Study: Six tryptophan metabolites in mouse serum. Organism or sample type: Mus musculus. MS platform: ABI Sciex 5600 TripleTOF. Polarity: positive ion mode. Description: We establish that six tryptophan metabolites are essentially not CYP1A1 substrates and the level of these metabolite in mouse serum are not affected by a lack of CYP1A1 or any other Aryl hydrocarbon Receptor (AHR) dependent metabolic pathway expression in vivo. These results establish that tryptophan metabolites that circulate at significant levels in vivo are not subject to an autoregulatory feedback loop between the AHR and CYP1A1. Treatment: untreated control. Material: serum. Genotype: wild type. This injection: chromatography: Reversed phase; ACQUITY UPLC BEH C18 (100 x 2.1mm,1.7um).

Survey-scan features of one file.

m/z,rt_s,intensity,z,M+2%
515.3160,865,1.3e4,1,-
599.4432,865,1.1e4,-,-
267.6476,865,7.6e3,-,-
507.3279,865,7.2e3,-,-
297.1486,865,5.0e3,-,-
508.3316,865,4.5e3,-,-
399.2536,867,8.7e3,-,-
267.6489,867,7.9e3,-,-
846.5547,867,5.2e3,-,-
421.2331,867,3.6e3,-,-
537.3089,867,3.3e3,-,-
848.5670,867,2.4e3,-,-
596.3755,870,1.2e4,-,-
586.3124,870,6.4e3,-,-
650.4026,870,4.5e3,-,-
677.4242,870,4.1e3,-,-
744.4434,870,3.2e3,-,-
369.3535,872,1.3e5,1,-
756.5577,872,9.5e4,1,15
780.5572,872,4.8e4,1,-
778.5408,872,2.4e4,1,-
395.2215,872,2.1e4,1,47
804.5565,872,2.0e4,-,-
568.3401,872,1.7e4,-,-
854.5730,872,1.6e4,1,27
790.5649,872,1.5e4,1,43
806.5720,872,1.4e4,1,10
257.2483,872,1.4e4,-,-
701.5646,872,1.2e4,1,-
802.5400,872,1.0e4,1,-
729.5947,872,8.7e3,1,-
812.5434,872,7.1e3,1,-
239.2379,872,6.6e3,-,-
731.5427,872,6.3e3,-,-
828.5517,872,6.2e3,-,-
580.3628,872,6.0e3,-,-
772.5494,872,5.9e3,1,-
822.5578,872,5.5e3,1,-
831.5781,872,4.6e3,1,-
935.5416,872,4.5e3,-,-
354.1951,872,3.3e3,-,-
717.4561,872,3.1e3,-,-
662.4083,872,2.6e3,-,-
900.5274,872,2.3e3,-,-
796.5451,872,2.3e3,-,-
768.4704,872,2.2e3,-,-
271.2641,872,2.2e3,-,-
547.3609,874,1.8e4,-,-
594.3823,874,5.4e3,-,-
606.3793,874,4.9e3,-,-
716.4512,874,3.7e3,-,-
718.4638,874,3.3e3,-,-
628.3588,874,3.0e3,-,-
620.3943,874,2.7e3,-,-
903.5436,874,2.4e3,-,-
704.5200,874,2.4e3,-,-
880.5618,874,2.2e3,-,-
544.3404,877,2.5e5,1,-
480.3103,877,6.2e4,1,10
540.3683,877,2.0e4,-,-
502.2923,877,4.9e3,-,-
522.3577,879,3.7e6,1,5
625.4577,879,2.7e4,1,-
541.3320,879,1.5e4,2,-
280.6564,879,1.4e4,2,-
550.8190,879,1.4e4,2,-
289.6419,879,1.1e4,2,-
533.3434,879,6.7e3,-,-
272.6669,879,5.5e3,2,-
650.4427,879,3.8e3,-,-
481.3489,882,5.4e3,-,-
560.3105,882,3.3e3,-,-
530.3260,882,3.3e3,-,-
718.4333,882,2.5e3,-,-
548.3375,882,2.2e3,-,-
572.3742,884,1.7e4,-,-
548.3750,884,1.0e4,-,-
766.4326,884,2.6e3,-,-
871.5545,884,2.4e3,-,-
502.3304,884,2.3e3,-,-
482.3625,886,8.1e4,1,6
504.3455,886,2.1e4,-,-
590.3851,889,5.0e3,-,-
570.3544,896,4.7e3,-,-
548.3736,898,1.5e5,1,5
570.3562,898,2.5e4,1,-
506.3269,898,4.0e3,-,-
510.3580,903,3.6e5,1,4
532.3403,903,5.7e4,1,5
508.3791,903,3.7e4,1,-
530.3607,903,6.4e3,1,-
468.3115,903,5.9e3,1,-
333.2810,903,4.2e3,1,-
283.6436,903,2.9e3,-,-
590.3855,905,4.6e4,1,-
612.3657,905,1.1e4,-,-
813.5495,905,3.5e3,-,-
862.5167,905,2.7e3,-,-
284.2959,908,1.4e4,1,-
812.5453,917,5.2e3,-,-
570.2859,917,2.3e3,1,-
536.3740,922,1.8e4,1,8
558.3560,922,3.8e3,-,-
353.2707,924,8.4e3,-,-
277.2176,924,7.2e3,-,-
375.2527,924,2.7e3,1,-
730.5422,927,1.1e4,-,-
752.5226,927,5.8e3,1,-
445.3696,927,4.3e3,-,-
630.4490,927,4.2e3,1,-
872.5485,927,3.3e3,-,-
650.4413,927,2.2e3,-,-
608.4684,929,1.6e4,1,7
878.5543,929,5.3e3,-,-
676.5497,929,4.8e3,1,-
814.5442,929,4.0e3,1,22
829.5574,929,3.6e3,-,-
808.5766,929,3.5e3,-,-
844.5412,929,3.4e3,1,-
664.4238,929,3.0e3,1,-
716.5618,929,2.8e3,-,-
346.2628,929,2.8e3,-,-
826.5384,929,2.4e3,-,-
524.3738,931,8.9e5,1,6
546.3560,931,1.7e5,1,7
283.2647,931,1.1e5,1,3
265.2540,931,4.8e4,1,3
482.3261,931,2.0e4,1,-
281.6644,931,6.1e3,2,-
247.2431,931,5.7e3,1,-
339.1849,931,5.0e3,-,-
506.3635,931,4.3e3,-,-
888.5631,931,3.0e3,1,-
894.6069,931,2.8e3,1,-
562.3282,931,2.4e3,-,-
380.2116,934,1.6e4,1,34
614.3448,934,3.8e3,-,-
788.5433,934,2.7e3,1,-
678.4356,934,2.4e3,-,-
903.5455,934,2.4e3,1,-
337.2361,934,2.3e3,-,-
792.5597,936,1.2e4,1,25
675.5469,936,1.0e4,-,-
778.5411,936,8.5e3,1,-
822.5591,936,6.0e3,1,-
697.5296,936,4.9e3,1,-
879.5533,936,3.5e3,-,-
754.5401,936,3.4e3,1,-
830.5645,936,3.3e3,1,-
383.2101,936,3.2e3,-,-
838.5618,936,3.1e3,-,-
469.3655,936,2.7e3,-,-
796.5524,936,2.7e3,1,-
916.5874,936,2.7e3,-,-
766.5430,936,2.6e3,-,-
608.3980,936,2.2e3,-,-
886.5559,936,2.2e3,1,-
782.5737,939,1.8e5,1,17
804.5558,939,6.8e4,1,-
828.5543,939,6.3e3,-,-
341.1817,939,2.9e3,-,-
768.5560,939,2.9e3,1,-
868.5373,939,2.8e3,1,-
900.5305,939,2.4e3,-,-
718.4683,939,2.2e3,-,-
704.4537,939,2.2e3,1,-
429.3750,941,4.0e3,-,-
879.5698,941,2.4e3,1,-
423.2542,946,5.7e3,1,43
329.2712,946,2.9e3,-,-
813.5470,946,2.3e3,-,-
725.5601,948,2.5e4,1,13
371.2662,948,2.5e3,-,-
429.3213,948,2.4e3,-,-
550.3894,950,9.1e3,-,-
401.2692,950,2.6e3,-,-
706.5850,950,2.3e3,-,-
594.4511,953,2.4e3,1,-
482.3260,955,7.7e4,1,-
504.3090,955,4.3e3,-,-
524.3728,958,3.6e6,1,5
546.3555,958,1.8e5,1,6
552.3328,958,2.3e4,2,-
522.7107,958,1.7e4,-,-
627.4733,958,1.6e4,1,-
543.3471,958,1.4e4,2,-
281.6641,958,1.2e4,-,-
290.6498,958,1.1e4,2,-
506.3628,958,9.9e3,-,-
555.3547,958,9.5e3,1,-
815.5194,958,8.3e3,-,-
535.3589,958,7.6e3,2,-
797.5445,958,4.8e3,-,-
798.5645,958,4.3e3,-,-
562.3318,958,4.0e3,-,-
294.1897,958,3.8e3,-,-
806.0337,958,3.7e3,-,-
816.0185,958,3.6e3,-,-
813.0172,958,3.3e3,-,-
550.8332,958,3.3e3,-,-
551.8359,958,3.2e3,-,-
311.1626,960,5.9e3,2,-
632.9495,960,2.7e3,-,-
383.7912,962,3.3e3,2,-
641.9355,962,2.7e3,-,-
329.2689,965,7.1e3,-,-
642.9379,965,2.9e3,-,-
502.3310,965,2.5e3,1,-
380.2534,965,2.4e3,-,-
705.5843,967,1.6e4,-,-
403.2847,967,9.2e3,-,-
425.2671,967,4.6e3,-,-
371.2665,967,3.6e3,2,-
410.7639,967,2.5e3,-,-
401.7653,967,2.5e3,2,-
400.7657,969,4.6e3,-,-
468.3923,969,2.8e3,-,-
719.5725,972,4.0e3,-,-
352.2924,972,4.0e3,2,-
703.5778,974,1.4e5,1,-
303.2334,974,7.3e4,1,3
343.2873,974,4.6e4,2,-
725.5603,974,3.5e4,1,11
804.5556,974,3.3e4,1,-
756.5575,974,2.3e4,1,17
285.2223,974,4.8e3,-,-
359.1536,974,3.7e3,-,-
706.5857,974,2.5e3,1,-
550.3887,977,1.1e5,1,6
572.3709,977,1.9e4,1,8
508.3423,977,6.6e3,1,-
406.2544,977,5.6e3,1,12
502.5006,977,3.0e3,1,-
355.2855,984,1.1e4,1,-
337.2753,984,5.6e3,-,-
263.2375,984,3.9e3,-,-
279.2331,988,7.4e4,1,-
778.5391,988,8.9e3,-,-
812.5452,988,7.1e3,1,29
335.1527,988,5.4e3,-,-
772.5507,988,4.6e3,1,-
379.2857,988,3.5e3,-,-
401.2682,988,3.3e3,-,-
261.2215,988,3.3e3,-,-
359.2959,988,2.7e3,1,-
768.5572,988,2.2e3,-,-
790.5624,991,1.5e4,1,-
466.3317,991,6.2e3,1,-
552.4058,991,3.4e3,-,-
508.3769,991,2.2e3,-,-
510.3939,998,1.8e4,1,-
468.3461,998,5.9e3,-,-
355.2857,1005,8.9e4,1,-
337.2751,1005,2.5e4,1,-
263.2377,1005,2.3e4,1,-
372.3125,1005,8.8e3,1,-
650.4420,1005,8.2e3,1,-
245.2268,1005,5.4e3,-,-
672.4241,1005,2.6e3,1,-
377.2675,1007,4.1e4,1,-
538.3890,1007,1.4e4,1,10
560.3719,1007,3.4e3,1,-
309.2799,1010,2.8e3,1,-
405.3013,1012,3.7e3,-,-
427.2834,1012,3.5e3,-,-
367.1906,1015,8.1e3,-,-
369.1862,1015,3.3e3,-,-
482.4070,1017,3.3e3,1,-
438.3809,1019,4.4e3,-,-
311.2953,1019,3.4e3,1,-
394.3540,1019,2.6e3,1,-
443.3361,1026,4.6e3,-,-
351.2911,1026,3.7e3,-,-
846.5520,1026,2.6e3,1,-
538.3894,1029,1.3e5,1,6
560.3718,1029,2.3e4,1,7
317.2493,1029,4.9e3,-,-
496.3416,1029,3.2e3,1,-
399.3100,1029,2.7e3,1,-
256.2643,1034,4.7e3,-,-
445.3692,1036,2.4e3,-,-
329.2491,1038,2.8e5,1,4
385.1698,1038,1.2e4,1,42
828.5549,1038,1.1e4,-,-
305.2489,1038,4.9e3,-,-
351.2246,1038,3.8e3,-,-
346.2745,1038,2.3e3,-,-
803.5433,1041,3.4e4,-,-
311.2386,1041,1.5e4,1,-
711.5444,1041,8.4e3,-,-
373.2136,1041,7.7e3,1,-
367.1960,1041,4.7e3,-,-
853.5578,1041,2.8e3,-,-
848.5682,1041,2.7e3,1,-
796.5497,1041,2.5e3,-,-
689.5627,1043,1.6e4,1,20
854.5568,1043,3.3e3,-,-
359.3174,1043,3.1e3,-,-
930.5661,1043,2.5e3,-,-
764.5230,1043,2.4e3,-,-
860.4996,1043,2.4e3,-,-
336.2793,1045,5.9e3,2,-
870.5434,1045,4.8e3,1,-
802.5402,1048,6.7e4,-,-
255.2328,1048,3.6e4,1,-
237.2221,1048,2.5e4,1,-
352.1801,1048,7.8e3,1,44
219.2115,1048,4.0e3,-,-
311.1527,1048,3.9e3,-,-
712.5469,1048,3.3e3,-,-
780.5578,1050,1.7e5,-,-
603.2960,1053,7.1e3,1,-
643.2886,1053,4.2e3,-,-
621.3062,1055,4.0e3,-,-
381.3016,1060,2.2e3,-,-
781.5610,1062,8.7e4,-,-
531.2772,1062,5.1e3,1,-
553.2592,1062,2.9e3,-,-
269.2275,1064,8.1e3,-,-
338.3434,1069,1.5e5,1,3
409.7563,1069,4.0e3,1,-
675.6806,1069,3.5e3,-,-
360.3250,1069,2.8e3,-,-
305.2487,1072,5.0e4,1,-
287.2371,1072,4.5e3,-,-
676.6823,1072,2.5e3,-,-
580.4364,1074,1.7e4,1,9
361.1691,1074,4.6e3,-,-
602.4186,1074,3.4e3,1,-
363.1656,1074,2.5e3,-,-
478.3313,1076,4.0e3,-,-
579.2952,1076,2.3e3,-,-
337.2754,1076,2.2e3,-,-
553.4085,1081,3.3e3,-,-
822.5593,1091,3.6e3,-,-
790.5632,1093,1.4e4,1,-
654.3350,1093,3.0e3,-,-
637.3086,1095,6.5e3,1,-
659.2911,1095,5.6e3,1,-
705.5929,1095,4.0e3,1,-
706.5944,1095,2.3e3,-,-
281.2493,1098,1.2e5,1,3
263.2384,1098,7.1e4,1,-
804.5560,1098,3.6e4,1,-
723.5446,1098,3.6e4,1,12
828.5548,1098,2.4e4,1,-
337.1693,1098,2.3e4,1,41
826.5395,1098,1.7e4,1,-
812.5454,1098,1.2e4,1,23
245.2278,1098,9.0e3,1,-
778.5392,1098,8.1e3,1,-
552.4049,1098,7.2e3,-,-
870.5390,1098,5.3e3,1,-
319.1960,1098,4.4e3,-,-
561.4909,1098,3.7e3,-,-
367.3377,1098,3.6e3,-,-
614.4012,1098,3.3e3,1,-
335.1678,1098,3.3e3,-,-
574.3870,1098,3.3e3,1,-
325.2119,1098,3.0e3,1,-
727.5744,1098,3.0e3,1,26
766.5406,1098,2.9e3,1,-
225.1859,1098,2.9e3,-,-
279.2337,1098,2.7e3,-,-
211.1697,1098,2.7e3,-,-
303.2198,1098,2.7e3,-,-
844.5382,1098,2.4e3,1,-
820.5426,1098,2.4e3,-,-
764.5256,1098,2.3e3,1,-
838.5648,1098,2.3e3,1,95
701.5623,1100,6.0e4,1,11
852.5557,1100,1.1e4,1,23
383.3696,1100,5.4e3,1,-
738.5124,1100,3.2e3,1,28
754.5409,1100,3.0e3,-,-
777.5304,1100,2.7e3,-,-
774.5650,1100,2.5e3,-,-
796.5491,1100,2.3e3,1,-
331.2654,1102,4.2e4,1,3
313.2747,1102,9.2e3,1,-
816.5827,1102,3.3e3,1,-
351.2848,1102,2.3e3,2,-
342.2797,1105,1.7e4,2,-
265.2528,1105,2.4e3,-,-
357.3015,1107,1.8e4,1,-
339.2910,1107,6.0e3,1,-
379.2450,1107,2.5e3,2,-
606.4518,1110,8.7e3,1,-
457.3514,1112,2.2e3,1,-
430.3789,1119,2.2e3,-,-
552.4051,1121,7.1e4,1,7
574.3868,1121,1.4e4,1,7
429.3749,1126,5.6e3,-,-
806.5722,1140,3.9e4,1,14
830.5725,1140,1.8e4,1,19
772.5528,1140,3.5e3,1,-
487.2991,1140,3.2e3,1,19
357.3017,1143,1.1e5,1,3
756.5575,1143,5.1e4,1,14
339.2911,1143,3.9e4,1,4
